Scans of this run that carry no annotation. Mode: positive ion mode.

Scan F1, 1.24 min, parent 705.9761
186.963 55
247.928 91
267.939 53
269.933 61
270.923 75
396.732 105
432.848 86
554.996 75
582.013 86
589.777 77
599.270 72
601.960 75
603.021 50
620.859 47
628.743 53
630.663 75
644.007 999
645.015 58
645.991 47
660.399 69
681.677 64
682.731 47
686.372 55
705.982 260

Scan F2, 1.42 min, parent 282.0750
81.066 59
135.144 65
153.054 38
166.067 49
182.036 36
182.062 293
183.062 49
210.054 168
210.089 392
211.053 36
230.865 53
238.084 617
238.253 51
239.088 36
257.877 47
264.245 55
265.865 36
265.907 40
272.906 59
282.072 999

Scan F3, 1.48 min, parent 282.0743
74.930 32
150.952 46
165.162 44
182.060 369
194.057 48
195.066 39
207.067 78
209.075 56
209.186 48
210.052 203
210.093 201
211.056 27
211.090 48
212.065 46
219.126 32
227.195 51
231.922 48
238.085 544
239.093 175
255.878 37
276.891 34
282.078 999

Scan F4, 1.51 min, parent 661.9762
331.951 71
477.988 77
525.320 64
546.723 64
566.019 104
629.951 94
659.984 999
661.983 71

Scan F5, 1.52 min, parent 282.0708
123.117 57
125.988 84
153.129 63
154.070 69
180.186 74
182.058 627
194.058 95
210.053 225
210.090 395
211.057 72
211.105 93
216.886 34
218.924 63
222.913 69
228.031 40
238.085 696
239.090 67
240.097 34
240.754 36
252.936 46
259.775 84
263.235 38
270.919 38
271.063 55
282.075 999

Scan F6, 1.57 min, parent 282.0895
85.102 266
96.085 107
154.069 103
179.057 99
182.059 784
183.064 180
195.063 86
210.055 510
210.094 738
211.059 133
211.096 77
212.054 86
223.058 81
228.060 146
238.087 999
239.088 206
240.089 116
265.908 120

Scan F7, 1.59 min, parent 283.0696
95.083 358
137.059 320
182.058 999
194.066 679
210.051 999
210.091 627
211.092 576
228.898 295
236.877 282
238.086 884
239.058 346
239.088 589

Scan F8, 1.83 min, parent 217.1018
146.991 79
175.038 82
193.932 106
193.991 58
194.942 55
198.071 86
198.906 55
212.982 75
217.104 999

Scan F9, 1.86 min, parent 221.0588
107.091 92
117.067 69
134.955 55
145.060 58
185.085 135
186.088 58
196.955 42
216.969 61
221.056 999

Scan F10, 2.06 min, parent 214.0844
84.958 68
125.988 148
143.995 40
149.931 66
170.102 73
172.041 78
186.059 78
191.043 52
195.092 71
197.035 42
197.110 42
198.062 106
203.912 59
212.072 134
214.084 999

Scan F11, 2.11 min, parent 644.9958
140.065 743
192.953 666
290.880 666
306.964 768
330.909 640
420.864 999
425.996 564
440.767 461
478.942 538
524.741 717
537.596 871
553.203 666
565.750 794
571.822 589
601.959 436
602.001 615
639.900 410
641.005 666

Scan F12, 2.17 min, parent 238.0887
89.059 200
129.099 61
155.972 70
172.973 61
177.035 61
177.110 67
178.057 49
183.063 67
191.030 85
210.053 61
210.085 88
216.910 58
221.112 73
226.022 115
238.088 999

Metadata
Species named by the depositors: Homo sapiens
Acquired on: maXis
Study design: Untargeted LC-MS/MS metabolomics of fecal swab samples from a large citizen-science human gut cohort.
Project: AmericanGut3K dataset
MassIVE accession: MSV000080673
